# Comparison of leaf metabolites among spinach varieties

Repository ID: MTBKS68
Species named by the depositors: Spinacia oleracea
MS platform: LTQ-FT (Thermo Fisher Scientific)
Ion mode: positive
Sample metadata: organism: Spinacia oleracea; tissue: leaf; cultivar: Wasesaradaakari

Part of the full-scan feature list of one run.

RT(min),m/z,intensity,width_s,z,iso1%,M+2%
46.59,602.448,4.3e3,10,-,-,-
46.61,1390.844,2.3e4,108,-,-,-
46.61,376.031,2.2e4,30,-,-,-
46.61,378.027,1.6e4,77,-,-,-
46.61,382.029,1.2e4,18,-,-,-
46.61,142.097,1.1e4,16,-,-,-
46.61,304.641,9.3e3,19,-,-,-
46.61,783.623,6.6e3,53,-,-,-
46.64,260.860,5.3e3,26,-,-,-
46.67,810.399,1.3e4,31,-,-,-
46.70,1071.905,2.1e4,14,3,102,-
46.70,599.410,1.6e4,26,-,-,-
46.70,410.762,1.3e4,65,-,-,-
46.70,260.858,5.8e3,16,-,-,-
46.70,1118.653,4.4e3,14,-,-,-
46.70,782.652,3.9e3,13,-,-,-
46.72,728.523,4.1e4,122,-,-,-
46.72,379.038,3.7e4,63,-,-,-
46.72,236.184,3.4e4,11,-,-,-
46.72,1391.848,2.0e4,101,1,52,-
46.75,376.031,2.0e4,39,-,-,-
46.75,646.379,1.2e4,8,-,-,-
46.75,188.019,9.6e3,29,-,-,-
46.75,820.527,9.5e3,37,-,-,-
46.75,1083.687,8.2e3,16,-,-,-
46.75,391.266,6.5e3,29,-,-,-
46.77,382.029,1.2e4,41,-,-,-
46.77,338.342,1.1e4,54,-,-,-
46.77,300.714,9.3e3,24,-,-,-
46.77,601.444,9.2e3,29,-,-,-
46.77,842.565,6.1e3,10,-,-,-
46.77,391.794,5.3e3,19,-,-,-
46.80,583.415,2.2e4,13,1,50,-
46.80,1218.775,9.1e3,14,-,-,-
46.83,718.530,2.1e4,98,-,-,-
46.85,143.118,9.2e3,19,-,-,-
46.88,235.179,2.3e4,11,-,-,-
46.96,377.041,4.9e4,13,-,-,-
46.96,784.563,2.6e4,22,-,-,-
46.96,636.434,1.4e4,66,-,-,-
46.96,740.497,5.7e3,32,-,-,-
46.99,142.097,9.6e3,43,-,-,-
46.99,235.165,7.6e3,6,-,-,-
46.99,602.438,5.4e3,16,-,-,-
47.01,781.543,8.9e3,20,-,-,-
47.01,188.019,8.2e3,18,-,-,-
47.04,741.526,2.5e4,95,-,-,-
47.04,376.042,2.4e4,10,-,-,-
47.07,810.399,9.4e3,30,-,-,-
47.07,540.933,4.0e3,30,-,-,-
47.10,599.410,1.1e4,20,-,-,-
47.10,380.042,5.3e3,18,-,-,-
47.12,740.523,4.6e4,100,-,-,-
47.12,810.434,6.9e3,20,-,-,-
47.15,727.364,1.1e4,66,-,-,-
47.15,1214.782,1.0e4,29,-,-,-
47.18,266.233,2.0e4,40,-,-,-
47.18,716.549,7.5e3,42,-,-,-
47.21,378.029,1.2e4,20,-,-,-
47.21,304.641,8.5e3,28,-,-,-
47.21,188.019,8.4e3,18,-,-,-
47.24,1495.683,1.1e4,22,-,-,-
47.24,1498.081,6.7e3,13,-,-,-
47.24,540.600,6.6e3,17,-,-,-
47.24,260.860,6.3e3,22,-,-,-
47.24,143.118,6.0e3,10,-,-,-
47.24,610.269,5.2e3,35,-,-,-
47.24,380.025,5.0e3,67,-,-,-
47.24,811.380,4.0e3,10,-,-,-
47.24,260.849,3.8e3,10,-,-,-
47.26,235.165,8.6e3,23,-,-,-
47.26,260.855,5.7e3,10,-,-,-
47.32,279.159,1.1e4,20,-,-,-
47.32,410.762,9.4e3,28,-,-,-
47.32,570.325,6.9e3,12,-,-,-
47.35,551.351,1.1e4,25,-,-,-
47.37,1139.653,4.0e4,218,1,72,-
47.37,236.184,3.7e4,15,-,-,-
47.37,376.031,1.9e4,17,-,-,-
47.37,1133.744,1.2e4,51,-,-,-
47.37,327.271,9.8e3,42,-,-,-
47.37,899.651,7.8e3,25,-,-,-
47.40,726.360,2.7e4,122,-,-,-
47.40,358.263,6.9e3,20,-,-,-
47.40,717.504,6.6e3,85,-,-,-
47.43,236.184,3.4e4,10,-,-,-
47.43,376.042,2.3e4,7,-,-,-
47.43,380.025,3.9e3,10,-,-,-
47.46,784.563,2.0e4,20,-,-,-
47.46,663.411,1.1e4,20,-,-,-
47.46,1100.713,1.0e4,45,-,-,-
47.46,804.552,7.1e3,12,-,-,-
47.46,778.500,4.7e3,22,-,-,-
47.46,391.766,4.0e3,17,-,-,-
47.49,382.029,1.0e4,14,-,-,-
47.49,1201.771,1.0e4,17,-,-,-
47.49,1215.786,7.4e3,38,-,-,-
47.51,698.448,2.1e4,22,-,-,-
47.51,1121.642,8.1e3,28,-,-,-
47.51,1101.643,4.4e3,12,-,-,-
47.54,235.165,9.8e3,26,-,-,-
47.57,361.092,4.9e3,25,-,-,-
47.60,658.409,1.4e4,17,-,-,-
47.60,249.181,9.0e3,28,-,-,-
47.62,635.431,3.2e4,45,-,-,-
47.62,391.787,2.0e4,16,-,-,-
47.62,699.451,9.7e3,10,-,-,-
47.62,188.019,9.6e3,25,-,-,-
47.62,376.023,4.8e3,23,-,-,-
47.65,376.031,2.5e4,16,-,-,-
47.65,1141.661,1.2e4,97,-,-,-
47.65,249.206,7.8e3,8,-,-,-
47.65,378.046,6.2e3,12,-,-,-
47.65,784.011,6.1e3,7,-,-,-
47.65,391.260,4.4e3,10,-,-,-
47.65,586.474,4.2e3,8,-,-,-
47.68,817.560,1.0e4,7,-,-,-
47.68,391.781,9.7e3,58,-,-,-
47.68,391.268,9.2e3,28,-,-,-
47.68,304.642,8.9e3,10,-,-,-
47.68,352.244,5.8e3,22,-,-,-
47.71,782.631,9.2e3,42,-,-,-
47.71,780.572,7.4e3,16,-,-,-
47.73,764.499,1.2e4,13,-,-,-
47.73,589.245,1.1e4,16,-,-,-
47.73,809.590,8.7e3,13,-,-,-
47.76,235.179,1.7e4,18,-,-,-
47.76,729.527,1.2e4,25,-,-,-
47.76,260.854,7.1e3,18,-,-,-
47.76,188.021,6.4e3,17,-,-,-
47.76,782.664,4.9e3,15,-,-,-
47.79,391.276,4.0e4,132,2,32,-
47.79,391.279,3.0e4,116,2,43,-
47.79,754.540,1.3e4,23,-,-,-
47.79,786.465,1.2e4,41,-,-,-
47.79,785.594,8.1e3,33,-,-,-
47.79,380.023,6.0e3,11,-,-,-
47.79,717.554,4.8e3,10,-,-,-
47.82,381.036,1.8e4,69,-,-,-
47.82,808.588,1.4e4,54,-,-,-
47.82,730.539,1.2e4,30,-,-,-
47.82,765.503,1.0e4,16,-,-,-
47.82,782.646,8.7e3,18,-,-,-
47.82,260.856,7.0e3,16,-,-,-
47.84,583.415,3.9e4,13,1,54,-
47.84,310.311,1.7e4,16,-,-,-
47.84,235.165,1.4e4,31,-,-,-
47.84,1219.783,8.7e3,37,-,-,-
47.84,765.567,7.2e3,24,-,-,-
47.87,782.619,1.5e4,46,1,56,-
47.87,1139.730,1.1e4,37,-,-,-
47.90,764.502,2.4e4,51,1,42,-
47.90,782.437,6.4e3,26,-,-,-
47.93,391.293,1.6e4,45,2,39,-
47.93,782.478,1.1e4,44,1,65,-
47.93,541.282,1.0e4,12,-,-,-
47.93,782.453,9.5e3,34,-,-,-
47.93,602.448,8.1e3,34,-,-,-
47.95,785.580,3.4e4,64,-,-,-
47.95,586.439,1.5e4,12,-,-,-
47.95,188.020,1.1e4,28,-,-,-
47.95,767.542,1.1e4,31,-,-,-
47.95,599.410,1.0e4,24,-,-,-
47.95,378.043,9.9e3,86,-,-,-
47.98,1095.861,3.2e4,46,1,35,-
47.98,742.540,2.5e4,49,-,-,-
47.98,1184.170,1.4e4,29,2,74,-
47.98,1123.541,1.3e4,49,-,-,-
48.01,1286.172,2.7e4,43,-,-,-
48.01,393.731,2.2e4,31,-,-,-
48.01,292.728,2.0e4,10,-,-,-
48.01,748.481,1.9e4,45,1,29,-
48.01,382.029,1.6e4,56,-,-,-
48.01,730.498,1.4e4,38,-,-,-
48.01,378.046,6.9e3,16,-,-,-
48.04,300.714,1.3e4,29,-,-,-
48.04,373.754,1.3e4,10,-,-,-
48.04,586.473,1.3e4,31,-,-,-
48.04,700.600,1.1e4,36,-,-,-
48.04,645.595,1.0e4,48,-,-,-
48.04,585.479,9.6e3,26,-,-,-
48.04,779.519,7.1e3,38,-,-,-
48.04,780.572,6.6e3,10,-,-,-
48.04,748.448,5.9e3,13,-,-,-
48.04,783.622,5.5e3,10,-,-,-
48.04,609.243,5.4e3,10,-,-,-
48.04,601.387,5.3e3,19,-,-,-
48.06,381.036,1.7e4,75,-,-,-
48.06,747.535,1.5e4,43,1,62,-
48.06,1041.782,9.7e3,26,-,-,-
48.06,380.025,4.6e3,20,-,-,-
48.09,627.482,4.6e4,41,-,-,-
48.09,1094.857,4.2e4,46,-,-,-
48.09,1494.005,3.6e4,40,-,-,-
48.09,1124.536,2.2e4,33,-,-,-
48.09,831.575,1.9e4,30,-,-,-
48.09,772.587,1.8e4,72,1,52,-
48.09,1373.080,1.3e4,16,-,-,-
48.09,750.515,1.2e4,36,-,-,-
48.09,304.642,9.0e3,21,-,-,-
